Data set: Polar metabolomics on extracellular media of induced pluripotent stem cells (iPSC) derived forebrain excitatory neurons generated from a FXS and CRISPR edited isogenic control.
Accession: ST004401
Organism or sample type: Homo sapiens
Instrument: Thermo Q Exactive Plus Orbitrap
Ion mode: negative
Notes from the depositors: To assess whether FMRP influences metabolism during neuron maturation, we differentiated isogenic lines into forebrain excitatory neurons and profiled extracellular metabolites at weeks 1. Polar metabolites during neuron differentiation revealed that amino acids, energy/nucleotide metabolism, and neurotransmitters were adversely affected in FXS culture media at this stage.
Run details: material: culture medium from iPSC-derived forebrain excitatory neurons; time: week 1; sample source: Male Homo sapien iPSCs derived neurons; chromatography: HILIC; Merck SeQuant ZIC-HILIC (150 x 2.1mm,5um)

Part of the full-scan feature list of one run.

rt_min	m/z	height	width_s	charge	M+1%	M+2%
7.63	234.930	3.4e4	13	-	-	-
7.63	290.906	3.2e4	10	-	-	-
7.63	289.909	6.2e4	12	-	-	-
7.65	230.103	2.9e5	12	-	-	-
7.65	246.057	2.8e5	15	1	11	-
7.65	198.954	2.8e5	13	-	-	-
7.65	134.883	2.3e5	9	-	-	-
7.65	96.921	2.2e5	13	-	-	-
7.65	310.902	1.8e5	12	-	-	-
7.65	188.092	1.5e5	16	-	-	-
7.65	406.903	9.4e4	14	-	-	-
7.65	366.886	7.2e4	12	1	15	-
7.65	126.902	7.2e4	19	-	-	-
7.65	252.942	7.2e4	12	-	-	-
7.65	362.027	7.0e4	11	-	-	-
7.65	198.808	6.5e4	17	-	-	-
7.65	267.035	4.5e4	13	-	-	-
7.65	260.787	4.3e4	10	-	-	-
7.65	311.902	4.0e4	12	-	-	-
7.65	270.899	3.6e4	13	-	-	-
7.65	259.095	3.1e4	10	-	-	-
7.65	287.912	1.2e5	13	-	-	-
7.65	238.072	8.2e4	13	-	-	-
7.65	348.888	6.4e4	11	1	17	-
7.65	379.136	4.2e4	10	-	-	-
7.65	307.984	3.1e4	16	-	-	-
7.67	169.097	2.8e5	13	-	-	-
7.67	172.957	2.6e5	17	-	-	-
7.67	377.086	2.1e5	24	1	20	34
7.67	148.863	1.7e5	10	-	-	-
7.67	363.023	1.6e5	10	1	19	-
7.67	233.924	1.5e5	12	-	-	-
7.67	268.801	1.4e5	13	-	-	-
7.67	292.892	1.2e5	10	-	-	-
7.67	154.946	1.1e5	16	-	-	-
7.67	150.886	1.1e5	19	-	-	-
7.67	138.030	1.1e5	72	-	-	-
7.67	234.921	9.9e4	12	-	-	-
7.67	152.883	9.7e4	17	-	-	-
7.67	206.072	9.6e4	12	-	-	-
7.67	370.869	9.1e4	9	1	25	-
7.67	136.862	8.3e4	33	-	-	-
7.67	78.958	7.3e4	10	-	-	-
7.67	266.804	7.1e4	14	-	-	-
7.67	178.858	6.3e4	19	-	-	-
7.67	210.842	6.2e4	14	-	-	-
7.67	288.877	6.1e4	10	-	-	-
7.67	170.829	5.9e4	10	-	-	-
7.67	192.051	5.9e4	10	-	-	-
7.67	204.825	5.5e4	9	-	-	-
7.67	264.781	5.3e4	10	-	-	-
7.67	346.879	5.0e4	12	1	17	-
7.67	143.070	4.3e4	6	-	-	-
7.68	248.054	9.8e4	19	-	-	-
7.68	286.880	6.8e4	10	-	-	-
7.70	75.007	2.8e5	198	-	-	-
7.70	364.889	1.6e5	11	1	24	-
7.70	94.003	1.5e5	7	-	-	-
7.70	110.024	1.4e5	72	-	-	-
7.70	140.046	1.0e5	39	-	-	-
7.70	151.062	8.8e4	49	-	-	-
7.70	270.798	8.7e4	16	-	-	-
7.70	214.048	8.2e4	14	-	-	-
7.70	98.035	7.9e4	7	-	-	-
7.70	262.784	7.8e4	10	-	-	-
7.70	137.046	7.6e4	29	-	-	-
7.70	174.860	6.2e4	16	-	-	-
7.70	158.054	6.2e4	25	-	-	-
7.70	227.069	5.4e4	12	-	-	-
7.70	318.096	4.6e4	9	-	-	-
7.70	197.083	4.5e4	6	-	-	-
7.70	219.088	4.5e4	6	-	-	-
7.70	360.030	4.4e4	9	-	-	-
7.70	295.050	4.2e4	14	-	-	-
7.70	220.101	3.9e4	3	-	-	-
7.70	118.004	3.7e4	7	-	-	-
7.70	154.880	3.7e4	16	-	-	-
7.70	242.068	3.6e4	7	-	-	-
7.70	226.093	3.5e4	4	-	-	-
7.70	306.120	3.5e4	14	-	-	-
7.70	304.016	3.2e4	9	-	-	-
7.70	272.795	3.1e4	13	-	-	-
7.70	284.049	2.4e5	13	-	-	-
7.70	227.105	6.8e4	10	-	-	-
7.70	374.027	4.0e4	7	-	-	-
7.70	441.000	3.0e4	10	-	-	-
7.72	158.081	2.1e5	29	-	-	-
7.72	116.034	1.9e5	14	-	-	-
7.72	338.051	1.3e5	6	1	14	45
7.72	200.806	8.9e4	17	-	-	-
7.72	268.902	8.6e4	12	-	-	-
7.72	211.973	7.9e4	9	-	-	-
7.72	316.081	7.9e4	7	-	-	-
7.72	384.078	4.6e4	8	-	-	-
7.72	376.024	3.3e4	6	-	-	-
7.75	152.871	2.6e5	22	-	-	-
7.75	162.838	2.6e5	23	-	-	-
7.75	129.018	1.4e5	12	-	-	-
7.75	218.067	1.1e5	20	-	-	-
7.75	206.103	9.0e4	7	-	-	-
7.75	144.066	8.9e4	59	-	-	-
7.75	98.060	7.7e4	13	-	-	-
7.75	192.066	6.8e4	37	-	-	-
7.75	88.003	4.4e4	16	-	-	-
7.77	170.832	2.7e5	27	-	-	-
7.77	160.841	2.4e5	25	-	-	-
7.77	168.835	1.5e5	29	-	-	-
7.77	172.829	1.4e5	29	-	-	-
7.77	169.834	9.3e4	19	-	-	-
7.77	135.894	5.4e4	29	-	-	-
7.77	319.007	3.9e4	12	-	-	-
7.77	74.961	3.8e4	27	-	-	-
7.77	229.948	3.4e4	6	-	-	-
7.77	345.080	6.2e4	11	-	-	-
7.79	195.810	3.0e5	27	-	-	-
7.79	338.063	2.6e5	10	1	13	33
7.79	371.137	1.4e5	6	1	15	-
7.79	396.021	7.4e4	9	1	9	69
7.79	174.828	6.0e4	16	-	-	-
7.79	280.120	4.9e4	12	-	-	-
7.79	144.045	4.4e4	9	-	-	-
7.79	370.140	4.4e4	7	-	-	-
7.79	227.951	4.3e4	7	-	-	-
7.79	211.097	4.1e4	10	-	-	-
7.79	280.117	4.0e4	7	-	-	-
7.79	251.097	3.6e4	10	-	-	-
7.79	561.215	3.3e4	9	-	-	-
7.82	172.035	8.4e4	14	-	-	-
7.82	76.003	8.0e4	6	-	-	-
7.82	100.984	5.9e4	7	-	-	-
7.82	102.018	5.5e4	35	-	-	-
7.82	177.041	5.4e4	13	-	-	-
7.82	583.198	3.9e4	9	1	19	-
7.82	115.029	3.6e4	6	-	-	-
7.82	155.045	3.0e4	6	-	-	-
7.84	248.919	9.1e4	10	-	-	-
7.84	368.125	8.2e4	10	-	-	-
7.84	165.074	4.5e4	19	-	-	-
7.84	136.039	3.3e4	7	-	-	-
7.84	94.037	3.2e4	9	-	-	-
7.85	369.121	2.8e5	11	1	14	3
7.85	295.056	6.0e4	9	1	15	42
7.87	246.922	1.6e5	10	-	-	-
7.87	293.010	7.0e4	7	-	-	-
7.89	178.006	1.8e5	10	-	-	-
7.89	311.033	4.8e4	9	-	-	-
7.89	251.918	3.7e4	9	-	-	-
7.89	329.006	3.6e4	10	-	-	-
7.89	317.050	6.7e4	9	1	7	29
7.91	225.089	2.1e5	9	-	-	-
7.91	183.067	2.0e5	22	-	-	-
7.91	196.062	1.9e5	17	-	-	-
7.91	174.066	1.6e5	17	-	-	-
7.91	117.020	1.4e5	19	-	-	-
7.91	155.035	1.3e5	14	-	-	-
7.91	96.055	1.2e5	23	-	-	-
7.91	185.046	9.7e4	17	-	-	-
7.91	135.030	9.5e4	9	-	-	-
7.91	170.046	9.4e4	17	-	-	-
7.91	229.084	8.4e4	9	-	-	-
7.91	232.084	8.4e4	12	-	-	-
7.91	176.082	8.3e4	17	-	-	-
7.91	135.019	8.2e4	22	-	-	-
7.91	103.998	7.5e4	45	-	-	-
7.91	269.116	6.7e4	9	-	-	-
7.91	238.109	5.5e4	23	-	-	-
7.91	181.051	5.4e4	13	-	-	-
7.91	249.089	5.3e4	16	-	-	-
7.91	122.054	5.2e4	10	-	-	-
7.91	268.096	4.5e4	13	-	-	-
7.91	231.088	4.5e4	9	-	-	-
7.91	256.121	4.5e4	4	-	-	-
7.91	244.120	4.3e4	4	-	-	-
7.91	227.068	4.3e4	13	-	-	-
7.91	254.105	4.1e4	22	-	-	-
7.91	250.085	3.9e4	6	-	-	-
7.91	276.100	3.9e4	4	-	-	-
7.91	236.094	3.8e4	6	-	-	-
7.91	210.945	3.7e4	7	-	-	-
7.91	227.093	3.7e4	16	-	-	-
7.91	265.121	3.6e4	9	-	-	-
7.91	331.002	3.5e4	9	-	-	-
7.91	224.057	3.3e4	7	-	-	-
7.91	273.111	3.2e4	10	-	-	-
7.91	252.089	3.2e4	4	-	-	-
7.91	232.120	3.1e4	6	-	-	-
7.91	308.127	3.0e4	6	-	-	-
7.92	421.144	9.4e4	9	1	18	-
7.92	221.104	3.4e4	6	-	-	-
7.94	156.056	1.4e5	16	-	-	-
7.94	119.060	1.3e5	17	-	-	-
7.94	89.013	1.3e5	23	-	-	-
7.94	191.093	1.1e5	72	-	-	-
7.94	159.030	1.1e5	19	-	-	-
7.94	199.062	1.1e5	17	-	-	-
7.94	217.072	8.2e4	14	-	-	-
7.94	172.051	8.2e4	9	-	-	-
7.94	115.029	7.5e4	17	-	-	-
7.94	193.065	7.2e4	12	-	-	-
7.94	197.083	7.1e4	13	-	-	-
7.94	308.116	6.8e4	13	-	-	-
7.94	108.044	6.0e4	87	-	-	-
7.94	330.004	5.6e4	10	-	-	-
7.94	158.030	5.3e4	17	-	-	-
7.94	257.116	5.1e4	17	-	-	-
7.94	226.084	4.9e4	4	-	-	-
7.94	239.068	4.5e4	6	-	-	-
7.94	187.097	4.1e4	16	-	-	-
7.94	253.915	4.0e4	10	-	-	-
7.94	240.100	3.7e4	13	-	-	-
7.94	281.116	3.7e4	14	-	-	-
7.94	248.079	3.3e4	4	-	-	-
7.94	221.067	3.0e4	4	-	-	-
7.96	400.131	2.1e5	10	1	23	-
7.96	242.052	2.0e5	18	-	-	-
7.96	394.115	1.4e5	10	1	20	-
7.96	275.057	9.0e4	14	-	-	-
7.96	245.095	6.3e4	9	-	-	-
7.96	146.965	5.6e4	13	-	-	-
7.96	219.088	5.6e4	22	-	-	-
7.96	226.109	5.2e4	13	-	-	-
7.96	400.119	4.3e4	10	-	-	-
7.96	170.081	4.3e4	16	-	-	-
7.96	340.071	4.2e4	14	-	-	-
7.96	275.065	3.3e4	10	-	-	-
7.96	296.127	3.1e4	17	-	-	-
7.97	519.178	7.2e4	9	1	29	14
7.97	295.025	4.3e4	12	-	-	-
7.99	119.047	1.7e5	14	-	-	-
7.99	295.096	1.7e5	9	-	-	-
7.99	122.063	1.5e5	13	-	-	-
7.99	134.071	1.5e5	24	-	-	-
7.99	378.137	1.4e5	10	1	36	16
7.99	412.088	1.4e5	9	-	-	-
7.99	169.051	1.2e5	16	-	-	-
7.99	281.073	1.2e5	14	-	-	-
7.99	158.035	9.9e4	17	-	-	-
7.99	182.046	8.4e4	16	-	-	-
7.99	174.008	8.0e4	17	-	-	-
7.99	162.030	7.2e4	59	-	-	-
7.99	149.035	6.5e4	13	-	-	-
7.99	535.156	6.4e4	10	1	18	-
7.99	246.099	5.7e4	17	-	-	-
7.99	207.088	5.6e4	14	-	-	-
7.99	104.024	5.6e4	6	-	-	-
7.99	190.062	5.5e4	7	-	-	-
7.99	135.970	5.4e4	19	-	-	-
7.99	108.032	5.3e4	10	-	-	-
7.99	122.071	5.2e4	11	-	-	-
7.99	553.129	5.0e4	10	1	29	42
7.99	220.084	4.6e4	14	-	-	-
7.99	263.105	4.6e4	13	-	-	-
7.99	76.003	4.4e4	6	-	-	-
7.99	149.071	4.4e4	7	-	-	-
7.99	413.085	4.0e4	10	-	-	-
7.99	164.065	4.0e4	7	-	-	-
7.99	235.074	3.8e4	9	-	-	-
7.99	141.066	3.4e4	6	-	-	-
7.99	234.100	3.3e4	10	-	-	-
7.99	270.111	3.2e4	17	-	-	-
7.99	293.029	1.0e5	10	-	-	-
7.99	541.174	4.0e4	10	1	24	-
7.99	436.140	3.2e4	13	-	-	-
8.01	118.055	2.8e5	11	-	-	-
8.01	207.080	2.0e5	13	-	-	-
8.01	305.104	1.3e5	12	-	-	-
8.01	329.139	8.5e4	12	1	9	-
8.01	416.096	5.7e4	13	1	13	-
8.01	414.082	5.2e4	9	-	-	-
8.01	180.066	4.9e4	46	-	-	-
8.01	261.067	4.6e4	10	-	-	-
8.01	180.033	4.6e4	6	-	-	-
8.01	103.039	4.0e4	9	-	-	-
8.01	151.076	3.7e4	9	-	-	-
8.01	307.095	3.4e4	16	-	-	-
8.01	460.168	9.4e4	11	1	18	-
8.01	422.114	5.3e4	13	1	13	-
8.03	118.054	3.0e5	10	-	-	-
8.03	158.043	1.3e5	17	-	-	-
8.03	118.009	8.3e4	9	-	-	-
8.03	75.027	8.1e4	14	-	-	-
8.03	267.066	6.7e4	19	-	-	-
8.03	139.006	5.5e4	26	-	-	-
8.03	185.154	4.6e4	7	-	-	-
8.03	298.128	4.5e4	9	-	-	-
8.06	147.030	1.2e5	22	-	-	-
8.06	200.053	1.2e5	16	-	-	-
8.06	226.073	1.0e5	16	-	-	-
8.06	132.039	8.4e4	11	-	-	-
8.06	292.017	8.1e4	13	-	-	-
8.06	135.030	6.7e4	7	-	-	-
8.06	201.089	5.5e4	7	-	-	-
8.06	231.100	5.2e4	7	-	-	-
8.06	296.099	4.8e4	14	-	-	-
8.06	131.043	4.7e4	7	-	-	-
8.06	215.056	4.7e4	25	-	-	-
8.06	98.966	4.2e4	10	-	-	-
8.06	238.085	4.2e4	6	-	-	-
8.06	253.121	4.1e4	13	-	-	-
8.06	254.116	4.0e4	4	-	-	-
8.06	245.115	3.6e4	4	-	-	-
8.06	242.068	3.5e4	7	-	-	-
8.06	256.120	3.5e4	4	-	-	-
8.06	212.020	3.2e4	7	-	-	-
8.08	271.091	1.6e5	9	1	7	-
8.08	130.929	5.9e4	43	-	-	-
8.08	265.148	3.9e4	35	-	-	-
8.11	71.012	2.6e5	16	-	-	-
8.11	212.053	1.1e5	14	-	-	-
8.11	329.040	8.8e4	12	-	-	-
8.11	220.101	3.5e4	14	-	-	-
8.11	331.036	3.4e4	11	-	-	-
8.13	307.103	1.2e5	10	1	7	-
8.13	117.019	9.1e4	23	-	-	-
8.13	154.067	7.0e4	6	-	-	-
8.13	132.029	5.9e4	17	-	-	-
8.13	108.032	4.5e4	6	-	-	-
8.13	262.094	3.2e4	24	-	-	-
8.13	137.054	3.0e4	6	-	-	-
8.13	281.061	3.0e4	14	-	-	-
8.13	239.040	1.7e5	19	-	-	-
8.13	283.030	7.5e4	27	-	-	-
8.15	119.034	1.5e5	27	-	-	-
8.15	317.085	4.8e4	10	-	-	-
8.15	144.044	4.1e4	13	-	-	-
8.16	468.129	1.1e5	6	-	-	-
8.18	211.097	5.5e4	88	-	-	-
8.18	154.000	3.7e4	23	-	-	-
8.18	399.046	3.1e4	62	-	-	-
8.20	176.056	2.6e5	24	-	-	-
8.20	137.035	2.6e5	7	-	-	-
8.20	127.050	2.5e5	6	-	-	-
8.20	160.081	2.0e5	22	-	-	-
8.20	143.034	1.9e5	22	-	-	-
8.20	547.170	8.9e4	14	-	-	-
8.20	95.013	7.6e4	20	-	-	-
8.20	92.046	6.8e4	16	-	-	-
8.20	359.120	6.3e4	7	-	-	-
8.20	196.072	6.3e4	24	-	-	-
8.20	417.189	6.2e4	24	1	23	-
8.20	349.162	5.4e4	12	1	11	-
8.20	258.047	4.2e4	8	-	-	-
8.20	180.033	3.9e4	26	-	-	-
8.21	316.115	1.1e5	24	-	-	-
8.23	110.071	2.5e5	27	-	-	-
8.23	228.990	7.1e4	35	-	-	-
8.23	135.970	5.8e4	83	-	-	-
8.23	97.028	5.4e4	23	-	-	-
8.23	120.995	3.9e4	26	-	-	-
8.23	152.071	3.1e4	7	-	-	-
8.23	248.065	3.0e4	10	-	-	-
8.23	335.129	4.8e4	13	1	28	15
8.25	155.058	2.1e5	23	-	-	-
8.25	187.072	1.4e5	13	-	-	-
8.25	125.023	1.2e5	27	-	-	-
8.25	286.102	6.8e4	9	1	8	-
8.25	114.027	6.2e4	22	-	-	-
8.25	346.056	5.4e4	13	1	9	-
8.25	361.008	4.7e4	20	1	13	-
8.25	344.095	4.7e4	11	1	12	-
8.27	365.052	2.6e5	34	-	-	-
8.27	87.007	2.0e5	48	-	-	-
8.27	195.050	1.6e5	30	-	-	-
8.27	83.013	7.2e4	23	-	-	-
8.27	192.066	4.4e4	14	-	-	-
8.27	105.018	3.6e4	16	-	-	-
8.27	162.055	3.4e4	23	-	-	-
8.27	112.984	3.1e4	10	-	-	-
8.27	99.044	3.0e4	10	-	-	-
8.28	239.064	6.1e4	10	-	-	-
8.30	367.047	8.9e4	40	1	17	-
8.30	319.027	4.5e4	16	-	-	-
8.30	167.107	4.1e4	46	-	-	-
8.30	145.117	3.9e4	14	-	-	-
8.30	205.092	3.3e4	7	-	-	-
8.30	357.077	3.2e4	13	-	-	-
8.30	367.081	3.1e4	12	-	-	-
8.30	158.126	3.0e4	29	-	-	-
8.32	85.028	2.7e5	36	-	-	-
8.32	356.150	4.8e4	13	-	-	-
8.32	133.013	4.4e4	17	-	-	-
8.32	170.081	4.1e4	32	-	-	-
8.32	111.008	3.5e4	17	-	-	-
8.32	357.049	3.4e4	10	-	-	-
8.35	121.028	3.0e5	129	-	-	-
8.35	87.044	2.5e5	86	-	-	-
8.35	165.018	2.5e5	17	-	-	-
8.35	72.992	1.7e5	17	-	-	-
8.35	163.024	1.3e5	13	-	-	-
8.35	101.071	1.1e5	13	-	-	-
8.35	99.007	6.3e4	26	-	-	-
8.35	165.074	5.9e4	22	-	-	-
8.35	490.165	4.2e4	13	-	-	-
8.35	230.039	2.1e5	12	1	9	-
8.35	481.165	9.7e4	9	1	15	-
8.35	356.051	6.9e4	16	-	-	-
8.35	380.088	5.8e4	9	-	-	-
8.35	468.170	4.4e4	13	1	41	12
8.37	381.085	2.1e5	7	1	17	3
8.37	103.002	1.9e5	14	-	-	-
